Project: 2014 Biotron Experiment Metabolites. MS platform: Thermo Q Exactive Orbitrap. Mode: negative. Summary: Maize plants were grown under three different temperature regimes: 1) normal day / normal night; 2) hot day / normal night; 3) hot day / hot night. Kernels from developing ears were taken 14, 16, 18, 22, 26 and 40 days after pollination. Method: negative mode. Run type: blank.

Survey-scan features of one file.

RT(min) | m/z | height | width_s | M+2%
17.04 | 126.922 | 8.7e4 | 4 | -
17.04 | 186.934 | 8.3e4 | 3 | -
17.04 | 118.054 | 6.2e4 | 7 | -
17.04 | 146.031 | 4.1e4 | 2 | -
17.05 | 94.029 | 1.4e5 | 5 | -
17.05 | 155.049 | 1.4e5 | 6 | -
17.05 | 212.937 | 1.3e5 | 3 | -
17.05 | 122.072 | 9.4e4 | 3 | -
17.05 | 185.949 | 9.2e4 | 2 | -
17.05 | 116.038 | 9.1e4 | 6 | -
17.05 | 124.924 | 8.7e4 | 3 | -
17.05 | 130.053 | 8.7e4 | 4 | -
17.05 | 116.022 | 8.6e4 | 4 | -
17.05 | 205.051 | 7.3e4 | 7 | -
17.05 | 121.017 | 6.2e4 | 4 | -
17.05 | 107.021 | 5.6e4 | 6 | -
17.05 | 197.950 | 5.2e4 | 4 | -
17.05 | 182.023 | 5.0e4 | 7 | -
17.05 | 178.955 | 7.6e4 | 4 | -
17.05 | 178.062 | 6.4e4 | 1 | -
17.06 | 141.029 | 1.4e5 | 9 | -
17.06 | 141.046 | 1.1e5 | 8 | -
17.06 | 207.050 | 5.3e4 | 4 | -
17.06 | 141.960 | 5.1e4 | 5 | -
17.07 | 112.015 | 1.5e5 | 6 | -
17.07 | 82.971 | 1.4e5 | 6 | -
17.07 | 136.028 | 1.3e5 | 4 | -
17.08 | 122.965 | 8.8e4 | 7 | -
17.08 | 218.047 | 6.0e4 | 3 | -
17.08 | 131.061 | 4.0e4 | 4 | -
17.08 | 180.044 | 1.5e5 | 8 | -
17.08 | 112.006 | 1.5e5 | 5 | -
17.08 | 130.017 | 1.4e5 | 3 | -
17.08 | 126.937 | 1.0e5 | 10 | -
17.08 | 170.055 | 9.1e4 | 5 | -
17.08 | 194.059 | 7.5e4 | 7 | -
17.08 | 184.942 | 5.9e4 | 3 | -
17.08 | 122.025 | 5.9e4 | 6 | -
17.08 | 150.947 | 5.7e4 | 7 | -
17.08 | 178.041 | 5.5e4 | 6 | -
17.08 | 140.952 | 4.6e4 | 4 | -
17.08 | 110.942 | 4.2e4 | 10 | -
17.09 | 166.955 | 1.5e5 | 5 | -
17.09 | 139.030 | 1.4e5 | 7 | -
17.09 | 107.941 | 1.3e5 | 9 | -
17.09 | 167.049 | 9.4e4 | 8 | -
17.09 | 165.947 | 6.0e4 | 4 | -
17.09 | 167.950 | 4.7e4 | 5 | -
17.09 | 93.045 | 1.4e5 | 12 | -
17.09 | 136.028 | 1.1e5 | 2 | -
17.10 | 207.067 | 3.1e4 | 3 | -
17.11 | 118.037 | 1.1e5 | 6 | -
17.11 | 116.033 | 1.1e5 | 5 | -
17.11 | 103.025 | 3.6e4 | 9 | -
17.12 | 109.934 | 1.2e5 | 7 | -
17.12 | 138.937 | 5.8e4 | 5 | -
17.12 | 117.950 | 3.7e4 | 5 | -
17.12 | 79.025 | 3.4e4 | 6 | -
17.12 | 112.019 | 5.2e4 | 5 | -
17.13 | 193.027 | 1.5e5 | 1 | -
17.13 | 164.025 | 1.5e5 | 5 | -
17.13 | 190.015 | 1.4e5 | 2 | -
17.13 | 119.942 | 1.4e5 | 6 | -
17.13 | 128.038 | 1.4e5 | 2 | -
17.13 | 123.937 | 1.3e5 | 13 | -
17.13 | 147.948 | 1.3e5 | 1 | -
17.13 | 108.032 | 1.3e5 | 3 | -
17.13 | 135.937 | 1.2e5 | 6 | -
17.13 | 148.955 | 1.1e5 | 1 | -
17.13 | 139.955 | 1.0e5 | 10 | -
17.13 | 125.929 | 9.6e4 | 12 | -
17.13 | 147.960 | 9.3e4 | 9 | -
17.13 | 111.937 | 7.9e4 | 6 | -
17.13 | 196.038 | 7.7e4 | 5 | -
17.13 | 137.014 | 7.6e4 | 7 | -
17.13 | 151.017 | 7.3e4 | 5 | -
17.13 | 140.939 | 7.0e4 | 10 | -
17.13 | 141.924 | 6.9e4 | 10 | -
17.13 | 163.955 | 6.6e4 | 4 | -
17.13 | 198.054 | 6.5e4 | 2 | -
17.13 | 195.031 | 6.2e4 | 5 | -
17.13 | 196.026 | 5.8e4 | 4 | -
17.13 | 199.049 | 5.7e4 | 3 | -
17.13 | 173.034 | 5.5e4 | 4 | -
17.13 | 135.945 | 5.2e4 | 4 | -
17.13 | 170.011 | 4.9e4 | 2 | -
17.13 | 139.017 | 4.8e4 | 8 | -
17.13 | 139.932 | 4.5e4 | 5 | -
17.13 | 138.947 | 4.5e4 | 2 | -
17.13 | 120.950 | 4.4e4 | 8 | -
17.13 | 114.022 | 4.1e4 | 4 | -
17.13 | 169.035 | 3.7e4 | 4 | -
17.13 | 165.033 | 3.6e4 | 2 | -
17.14 | 130.017 | 1.0e5 | 3 | -
17.14 | 135.044 | 9.4e4 | 3 | -
17.14 | 131.025 | 1.1e5 | 3 | -
17.14 | 91.006 | 7.2e4 | 5 | -
17.14 | 147.044 | 7.0e4 | 5 | -
17.14 | 141.947 | 4.0e4 | 4 | -
17.14 | 155.044 | 3.2e4 | 3 | -
